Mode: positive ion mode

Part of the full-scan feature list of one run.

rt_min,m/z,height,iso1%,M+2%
14.24,510.504,1.3e1,-,-
14.24,178.990,1.0e1,-,-
14.25,447.244,6.0e1,-,-
14.25,466.264,1.8e1,-,-
14.25,554.564,1.6e1,-,-
14.26,399.298,1.5e1,-,-
14.27,243.884,6.1e1,-,-
14.27,505.238,4.8e1,-,-
14.27,158.965,2.2e1,-,-
14.27,465.418,1.1e1,-,-
14.27,504.446,1.6e1,-,-
14.27,185.987,1.1e1,-,-
14.28,733.445,4.5e1,42,-
14.28,558.488,9.8e0,-,-
14.29,531.389,4.9e1,-,-
14.29,125.970,2.0e1,-,-
14.29,549.405,1.9e1,-,-
14.29,536.511,1.4e1,-,-
14.29,538.534,1.4e1,-,-
14.29,100.958,1.1e1,-,-
14.29,616.593,1.0e1,-,-
14.29,384.189,1.0e1,-,-
14.30,505.247,5.2e1,-,-
14.30,140.996,5.0e1,-,-
14.30,526.522,1.5e1,-,-
14.30,622.617,1.4e1,-,-
14.30,244.887,1.2e1,-,-
14.31,564.543,2.2e1,-,-
14.31,313.904,1.6e1,-,-
14.31,143.066,1.4e1,-,-
14.31,560.511,1.1e1,-,-
14.31,117.958,1.0e1,-,-
14.32,141.983,4.0e1,-,-
14.32,634.410,1.7e1,-,-
14.32,270.093,1.5e1,-,-
14.32,145.957,2.9e1,-,-
14.32,506.478,2.8e1,-,-
14.32,157.084,2.1e1,-,-
14.32,617.409,1.6e1,-,-
14.32,113.963,1.6e1,-,-
14.32,648.620,1.1e1,-,-
14.33,101.505,1.6e1,-,-
14.34,487.355,2.7e1,-,-
14.34,550.514,1.8e1,-,-
14.34,605.566,1.2e1,-,-
14.34,128.946,1.1e1,-,-
14.35,115.961,2.7e1,-,-
14.35,100.010,2.5e1,-,-
14.35,158.962,2.3e1,-,-
14.36,620.595,1.9e1,-,-
14.36,554.547,1.4e1,-,-
14.36,522.502,1.1e1,-,-
14.37,186.973,3.4e1,-,-
14.37,648.639,1.3e1,-,-
14.37,624.630,1.2e1,-,-
14.37,481.445,1.0e1,-,-
14.38,454.430,1.9e1,-,-
14.38,449.356,1.0e1,-,-
14.38,523.503,1.0e1,-,-
14.38,649.637,9.1e0,-,-
14.38,562.524,1.9e1,-,-
14.38,448.250,1.9e1,-,-
14.38,482.463,1.7e1,-,-
14.38,604.576,1.6e1,-,-
14.38,554.557,1.2e1,-,-
14.38,650.656,1.1e1,-,-
14.40,142.990,2.7e1,-,-
14.40,552.543,2.4e1,-,-
14.40,399.298,1.9e1,-,-
14.40,622.630,1.8e1,-,-
14.40,138.971,1.8e1,-,-
14.40,442.437,9.5e0,-,-
14.40,101.967,9.1e0,-,-
14.41,578.562,1.8e1,-,-
14.41,580.580,1.7e1,-,-
14.41,540.541,1.5e1,-,-
14.41,530.476,1.1e1,-,-
14.43,137.968,1.3e1,-,-
14.43,100.012,2.0e1,-,-
14.43,113.965,1.7e1,-,-
14.43,644.607,1.2e1,-,-
14.44,115.965,2.6e1,-,-
14.44,443.326,2.0e1,-,-
14.45,182.960,6.3e1,-,-
14.45,140.993,5.7e1,-,-
14.45,574.514,1.5e1,-,-
14.45,624.612,1.3e1,-,-
14.45,114.013,1.0e1,-,-
14.47,490.431,1.3e1,-,-
14.48,101.011,1.9e1,-,-
14.48,452.409,1.6e1,-,-
14.48,516.453,1.2e1,-,-
14.48,507.260,8.8e0,-,-
14.49,112.516,4.3e1,-,-
14.49,244.885,1.3e1,-,-
14.49,182.963,6.0e1,-,-
14.49,518.470,2.5e1,-,-
14.49,588.546,1.7e1,-,-
14.50,592.568,2.2e1,-,-
14.50,466.248,1.7e1,-,-
14.50,519.464,1.0e1,-,-
14.51,223.985,5.6e1,-,-
14.51,492.452,2.8e1,-,-
14.51,510.498,1.9e1,-,-
14.51,367.180,1.7e1,-,-
14.51,156.989,9.0e0,-,-
14.51,101.961,8.8e0,-,-
14.53,538.525,2.9e1,-,-
14.53,554.555,2.0e1,-,-
14.53,154.963,1.9e1,-,-
14.53,442.432,9.1e0,-,-
14.54,245.876,2.7e1,-,-
14.54,241.880,2.6e1,-,-
14.54,590.562,2.1e1,-,-
14.54,604.556,1.8e1,-,-
14.54,525.511,1.2e1,-,-
14.54,476.419,1.0e1,-,-
14.54,927.256,1.0e1,-,-
14.54,100.965,9.0e0,-,-
14.54,100.012,2.2e1,-,-
14.54,470.450,1.7e1,-,-
14.54,270.096,1.4e1,-,-
14.54,495.461,1.2e1,-,-
14.54,101.007,9.1e0,-,-
14.55,355.276,2.0e1,-,-
14.55,606.602,2.0e1,-,-
14.55,504.447,1.7e1,-,-
14.55,250.852,9.1e0,-,-
14.56,539.184,2.4e1,-,-
14.56,548.508,2.1e1,-,-
14.56,574.526,1.3e1,-,-
14.56,607.598,1.0e1,-,-
14.56,563.527,9.1e0,-,-
14.57,568.555,2.3e1,-,-
14.57,546.494,2.0e1,-,-
14.57,438.400,1.3e1,-,-
14.58,145.953,3.3e1,-,-
14.58,602.550,1.9e1,-,-
14.58,137.963,1.9e1,-,-
14.59,447.241,5.8e1,-,-
14.59,630.587,2.2e1,-,-
14.59,582.584,1.9e1,-,-
14.59,183.957,1.6e1,-,-
14.59,313.271,1.5e1,-,-
14.60,223.988,3.8e1,-,-
14.60,644.595,1.7e1,-,-
14.60,533.491,1.2e1,-,-
14.60,125.968,1.1e1,-,-
14.60,271.087,1.0e1,-,-
14.60,600.552,1.0e1,-,-
14.60,552.548,2.6e1,-,-
14.60,245.876,2.5e1,-,-
14.60,100.008,1.8e1,-,-
14.60,549.523,1.1e1,-,-
14.60,146.983,9.1e0,-,-
14.61,508.474,3.5e1,-,-
14.61,610.618,2.2e1,-,-
14.61,648.633,1.7e1,-,-
14.61,256.257,1.1e1,-,-
14.61,528.536,1.0e1,-,-
14.61,647.605,1.0e1,-,-
14.62,606.590,3.1e1,-,-
14.62,532.473,2.2e1,-,-
14.62,541.170,1.3e1,-,-
14.62,581.563,1.3e1,-,-
14.63,523.502,1.1e1,-,-
14.64,505.252,5.2e1,-,-
14.64,512.517,2.0e1,-,-
14.64,658.595,1.5e1,-,-
14.64,521.489,1.4e1,-,-
14.64,670.612,1.2e1,-,-
14.64,527.221,1.1e1,-,-
14.65,550.528,2.7e1,-,-
14.65,165.988,2.6e1,-,-
14.65,662.637,1.5e1,-,-
14.65,537.532,1.2e1,-,-
14.65,616.573,1.8e1,-,-
14.65,313.902,1.5e1,-,-
14.65,101.507,1.3e1,-,-
14.65,686.630,9.1e0,-,-
14.66,186.978,3.9e1,-,-
14.66,492.453,2.8e1,-,-
14.66,604.570,2.8e1,-,-
14.66,506.457,2.3e1,-,-
14.66,581.575,1.5e1,-,-
14.66,270.091,1.4e1,-,-
14.67,562.530,2.8e1,-,-
14.67,624.636,2.0e1,-,-
14.67,440.415,1.2e1,-,-
14.67,556.537,1.1e1,-,-
14.68,659.282,2.4e1,-,-
14.68,490.429,1.5e1,-,-
14.68,457.310,1.0e1,-,-
14.68,100.957,9.1e0,-,-
14.69,590.561,2.6e1,-,-
14.69,478.440,1.9e1,-,-
14.69,448.253,1.7e1,-,-
14.69,644.606,1.5e1,-,-
14.69,469.458,1.1e1,-,-
14.70,140.993,5.7e1,-,-
